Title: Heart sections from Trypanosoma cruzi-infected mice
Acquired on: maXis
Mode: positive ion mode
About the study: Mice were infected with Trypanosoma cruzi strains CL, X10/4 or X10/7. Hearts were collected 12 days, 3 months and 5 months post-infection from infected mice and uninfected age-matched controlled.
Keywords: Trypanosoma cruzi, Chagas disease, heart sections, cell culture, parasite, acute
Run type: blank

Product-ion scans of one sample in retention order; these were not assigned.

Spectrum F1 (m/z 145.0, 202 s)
122.0:100 132.0:23 122.0:15 77.0:11 107.0:10 85.0:10 77.9:7 104.0:7 128.0:6 99.0:6

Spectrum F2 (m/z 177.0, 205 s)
95.0:100 96.0:13 86.0:12 171.0:11 119.0:11 87.0:10 91.1:10 106.5:10 109.0:8 160.1:8 95.5:8 78.0:8 152.1:8 167.0:8

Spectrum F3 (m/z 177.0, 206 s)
95.0:100 177.0:30 86.0:29 91.1:27 151.1:17 119.1:16 95.5:15 169.0:11 135.0:11 87.0:10 103.0:7 109.0:7 147.0:7 99.0:7

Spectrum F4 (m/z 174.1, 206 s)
90.9:100 108.9:63 132.0:24 168.0:24 128.9:22 92.9:19 92.0:18 131.9:18 99.0:17 171.0:16 126.9:16 152.0:16 108.9:15 133.9:15

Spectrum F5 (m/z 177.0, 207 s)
95.0:100 91.1:52 86.0:46 117.0:23 135.0:23 151.1:20 95.5:14 124.0:14 177.0:14 142.1:13 94.0:13 153.0:13 105.1:12 149.0:12

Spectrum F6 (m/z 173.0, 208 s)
90.9:100 149.9:52 108.9:40 126.9:33 79.0:13 92.9:11 122.0:10 133.9:9 96.9:9 144.9:9 109.0:8 149.0:8 163.1:8 90.9:7

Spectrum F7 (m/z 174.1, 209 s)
90.9:100 108.9:26 131.9:25 92.9:16 149.9:13 110.9:13 99.0:12 133.9:10 95.0:10 142.1:9 133.0:8 118.9:8 139.0:8 117.1:7

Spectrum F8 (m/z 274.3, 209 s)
274.3:100 88.1:21 106.1:4 128.1:3 256.3:3 169.0:3 186.0:3 81.1:3 139.0:3 151.5:3 102.1:3 141.9:3 156.1:3 230.2:3

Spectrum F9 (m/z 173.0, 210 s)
90.9:100 131.9:47 108.9:28 168.0:18 127.9:14 126.0:13 173.1:13 149.9:12 126.9:12 99.0:10 97.0:9 128.9:9 79.0:8 92.9:8

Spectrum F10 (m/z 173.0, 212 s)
90.9:100 108.9:24 122.0:20 149.9:19 126.9:18 110.9:12 79.0:11 131.9:9 173.1:8 126.0:7 103.0:7 112.1:7 148.9:6 169.0:6

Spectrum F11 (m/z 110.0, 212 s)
87.0:100 96.0:80 95.5:27 90.9:11 107.0:8 86.0:7 98.5:7 99.9:7 106.0:7 97.0:7 99.0:7 75.5:6 100.9:6 84.5:6

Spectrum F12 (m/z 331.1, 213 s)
203.0:100 185.0:91 166.9:63 213.0:52 176.9:28 158.9:18 194.9:16 187.0:15 211.0:14 184.9:13 205.0:12 148.9:12 168.0:10 177.9:10

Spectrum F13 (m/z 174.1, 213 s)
90.9:100 108.9:40 95.0:19 92.9:18 126.0:16 151.9:11 155.0:11 131.9:10 174.2:10 79.0:9 91.9:8 104.0:8 146.1:8 81.0:8

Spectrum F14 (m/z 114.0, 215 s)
90.9:100 109.0:45 100.9:15 114.0:7 104.0:4 92.0:4

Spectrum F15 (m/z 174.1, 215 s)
90.9:100 131.9:59 126.9:43 108.9:40 149.9:27 92.9:27 144.9:16 102.5:15 103.0:12 151.9:12 99.0:12 151.0:10 110.9:10 151.0:10

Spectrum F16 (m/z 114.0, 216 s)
90.9:100 109.0:41 100.9:27 114.1:5 90.0:4 108.8:4 114.0:4

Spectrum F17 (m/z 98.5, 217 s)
87.0:100 96.0:43 93.0:25 75.0:23 79.0:20 75.5:18 78.0:17 90.9:12

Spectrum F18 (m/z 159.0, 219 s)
90.9:100 109.0:21 135.9:21 108.0:20 132.0:17 129.0:17 113.0:15 84.0:14 104.0:14 126.0:13 95.0:12 147.0:12 120.0:12 88.0:11

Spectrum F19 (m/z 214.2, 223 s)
90.9:100 79.0:85 126.9:44 149.9:39 108.9:23 192.0:20 148.9:19 92.9:18 93.0:18 173.1:18 133.9:17 120.9:15 161.1:14 164.9:14

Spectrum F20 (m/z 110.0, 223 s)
87.0:100 96.0:56 90.9:32 86.5:23 93.5:20 95.0:15 99.9:14 86.0:11 95.5:8 96.5:7 105.0:7 94.0:6 84.0:6 92.5:6

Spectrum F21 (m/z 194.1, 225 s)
135.0:100 107.1:32 136.1:19 194.1:14 105.0:9 165.0:7 74.9:6 86.1:6 171.0:6 95.1:6 95.0:6 111.0:6 129.0:5 185.0:5

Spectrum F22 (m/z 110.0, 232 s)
96.0:100 87.0:80 93.5:33 97.0:29 96.5:23 105.0:23 86.5:22 84.0:21 98.5:15 100.0:15 95.5:13 90.9:12 101.0:12 87.7:11

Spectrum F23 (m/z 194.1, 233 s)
135.0:100 107.1:44 194.1:27 105.0:26 95.1:16 135.0:13 146.0:13 76.9:12 108.9:12 187.9:11 113.0:9 92.9:9 90.9:7 135.3:7

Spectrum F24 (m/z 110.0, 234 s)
87.0:100 96.0:89 98.5:26 106.0:21 84.5:20 87.5:14 93.0:13 90.9:10 100.0:10 86.0:9 97.0:8 84.0:8 86.5:8 95.5:7

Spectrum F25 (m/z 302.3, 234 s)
302.3:100 281.0:23 88.1:19 86.1:17 132.9:17 136.9:17 142.0:16 220.9:16 217.1:15 85.0:14 102.0:14 201.5:13 218.9:13 108.9:13

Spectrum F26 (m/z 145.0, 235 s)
122.0:100 97.0:14 85.0:13 124.0:12 99.1:8 104.0:8 91.1:7 91.0:7 113.0:7 119.0:6 79.0:3

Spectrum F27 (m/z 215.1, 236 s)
90.9:100 79.0:43 151.9:38 149.9:34 168.0:33 108.9:28 92.9:26 131.9:25 147.0:25 203.9:22 126.9:21 110.9:20 138.1:20 197.9:20

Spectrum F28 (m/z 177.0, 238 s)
91.1:100 89.9:23 95.0:19 133.6:19 84.1:16 118.9:14 80.1:14 99.1:13 126.0:13 142.1:13 83.0:13 149.5:13 152.9:13 109.0:12

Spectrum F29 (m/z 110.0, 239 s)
96.0:100 87.0:65 78.0:23 87.5:15 99.9:15 93.5:15 98.5:13 75.0:9 86.0:8 95.5:8 90.9:7 95.0:7 96.5:7 110.1:7

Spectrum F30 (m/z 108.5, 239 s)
87.0:100 96.0:51 86.5:38 90.9:36 94.0:30 86.0:27 76.5:25 90.9:23 95.0:19 100.0:19 108.5:17 93.5:15 88.9:11 83.5:10

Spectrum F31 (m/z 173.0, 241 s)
90.9:100 108.9:43 131.9:23 126.9:18 149.9:17 89.9:13 168.0:13 91.9:13 143.0:10 169.0:10 102.9:10 150.0:9 107.9:9 126.0:9

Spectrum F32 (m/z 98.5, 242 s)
87.0:100 75.5:35 84.0:35 90.9:32 96.0:26 84.5:19 93.0:19 75.0:13 75.0:7 84.5:5 93.5:5

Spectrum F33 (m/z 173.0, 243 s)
90.9:100 149.9:60 108.9:56 131.9:32 149.0:26 89.9:20 151.9:20 126.0:18 97.0:15 85.9:14 133.0:14 131.0:14 122.0:13 118.9:13

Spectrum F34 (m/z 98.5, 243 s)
87.0:100 84.0:45 96.0:38 83.0:25

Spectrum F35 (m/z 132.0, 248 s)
90.9:100 109.0:38 90.9:30 108.9:19 100.9:15 90.7:14 126.9:11 97.0:10 109.9:9 103.0:8 86.1:8 127.0:8 114.0:7 105.5:5

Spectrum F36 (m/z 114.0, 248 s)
90.9:100 109.0:19 100.9:18 90.0:4 108.9:3

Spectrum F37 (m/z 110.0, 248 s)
87.0:100 96.0:88 93.5:27 86.0:22 91.0:22 100.0:20 84.0:16 105.0:15 83.0:12 104.0:12 106.0:11 75.0:11 86.5:11 97.0:11

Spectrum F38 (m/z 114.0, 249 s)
90.9:100 109.0:42 100.9:8 90.0:5 76.6:4 114.0:4

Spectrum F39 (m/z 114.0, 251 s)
90.9:100 109.0:36 100.9:10 114.0:9 90.0:7 83.0:6 103.5:6 108.9:5 93.0:5 99.9:4 90.8:3

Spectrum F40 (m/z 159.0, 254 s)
90.9:100 126.0:25 129.0:24 145.9:20 135.9:19 98.0:16 134.0:14 114.0:13 118.9:12 76.9:12 96.0:12 105.9:12 89.9:12 132.0:11

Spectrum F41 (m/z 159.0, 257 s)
90.9:100 109.0:27 132.0:25 108.0:24 126.0:19 77.5:14 135.9:14 107.0:13 118.1:11 92.6:11 114.0:9 117.9:8 92.6:7 128.9:7

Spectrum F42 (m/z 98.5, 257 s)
96.0:100 87.0:52 91.0:29 93.5:23 96.0:5

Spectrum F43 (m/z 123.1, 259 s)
123.1:100 80.1:40 85.5:38 76.5:35 88.0:32 118.0:29 99.9:26 109.0:17 97.0:15 94.5:15 79.0:13 95.1:13 81.7:12 107.1:12

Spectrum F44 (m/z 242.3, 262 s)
242.3:100 129.1:12 199.1:11 177.0:7 134.1:6 160.9:5 184.9:5 96.9:5 117.0:5 91.1:4 107.1:4 157.1:4 219.0:4 104.9:4

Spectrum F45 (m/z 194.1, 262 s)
135.0:100 107.1:16 144.6:12 191.0:12 194.1:11 81.0:10 121.0:9 90.9:8 94.9:8 106.1:7 194.1:7 108.1:7 113.1:6 136.1:5

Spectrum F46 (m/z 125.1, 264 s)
83.1:100 84.0:88 117.0:61 82.9:51 107.1:47 108.0:46 125.1:46 83.9:43

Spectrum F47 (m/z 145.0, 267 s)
122.0:100 119.0:12 122.0:12 85.0:8 132.0:8 99.0:6 117.0:6 94.0:6 125.0:6 124.0:5 97.0:4 128.0:4

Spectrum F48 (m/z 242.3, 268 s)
242.3:100 95.0:10 189.0:10 232.4:10 92.1:10 146.1:10 153.1:9 184.0:9 96.0:8 161.0:8 80.0:8 213.0:8 129.1:7 242.5:7

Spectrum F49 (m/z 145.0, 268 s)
122.0:100 122.0:13 99.0:11 134.0:10 118.1:10 140.0:9 124.0:8 85.0:7 90.9:7 118.0:7 113.0:6 104.9:6 97.0:6 132.0:6

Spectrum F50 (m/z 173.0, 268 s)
90.9:100 126.9:25 131.9:18 149.9:17 108.9:14 167.9:11 118.9:11 85.1:11 92.9:10 143.0:10 121.5:9 116.0:9 107.9:8 99.9:8

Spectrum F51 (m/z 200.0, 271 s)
90.9:100 109.0:30 150.0:16 117.9:14 126.0:14 116.9:14 147.0:14 177.0:13 182.0:13 129.0:12 137.1:12 114.1:12 159.0:11 171.0:11

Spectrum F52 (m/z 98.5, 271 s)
96.0:100 87.0:41 84.5:38 96.0:34 89.0:26 96.2:21 90.9:16 95.6:15 94.0:10

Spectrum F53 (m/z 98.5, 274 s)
96.0:100 87.0:89 84.5:41 95.5:28 91.0:19 84.6:19 86.2:15 85.5:9 88.3:7

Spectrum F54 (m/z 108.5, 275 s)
96.0:100 87.0:97 84.5:47 86.0:42 83.5:18 95.0:16 84.0:14 85.0:12 100.0:9 90.9:7 105.2:6 105.2:5

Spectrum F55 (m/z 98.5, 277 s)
87.0:100 96.0:32 91.0:28 86.5:23 93.0:17 97.0:15 86.0:14 93.5:14 84.0:13 98.2:5

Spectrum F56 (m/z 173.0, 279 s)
90.9:100 108.9:50 149.9:36 132.0:22 99.0:22 131.9:18 126.9:15 129.0:10 118.9:10 138.0:10 140.0:9 151.9:9 116.0:9 117.1:9

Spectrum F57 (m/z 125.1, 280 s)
125.1:100 85.0:63 104.1:63 83.1:51 100.9:48 117.0:42 102.0:37 103.8:27 84.0:23 104.2:20

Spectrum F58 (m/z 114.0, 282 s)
90.9:100 109.0:51 100.9:24 110.5:7 90.0:5 109.0:5 114.0:4 92.9:4

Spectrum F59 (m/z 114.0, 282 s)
90.9:100 109.0:35 100.9:24 90.0:6 86.1:3 90.5:3

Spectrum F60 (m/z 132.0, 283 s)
90.9:100 90.9:49 108.9:38 97.0:28 126.9:27 109.0:25 132.0:10 127.0:9 89.9:8 118.9:8 129.0:8 127.0:8 80.9:6 100.9:6
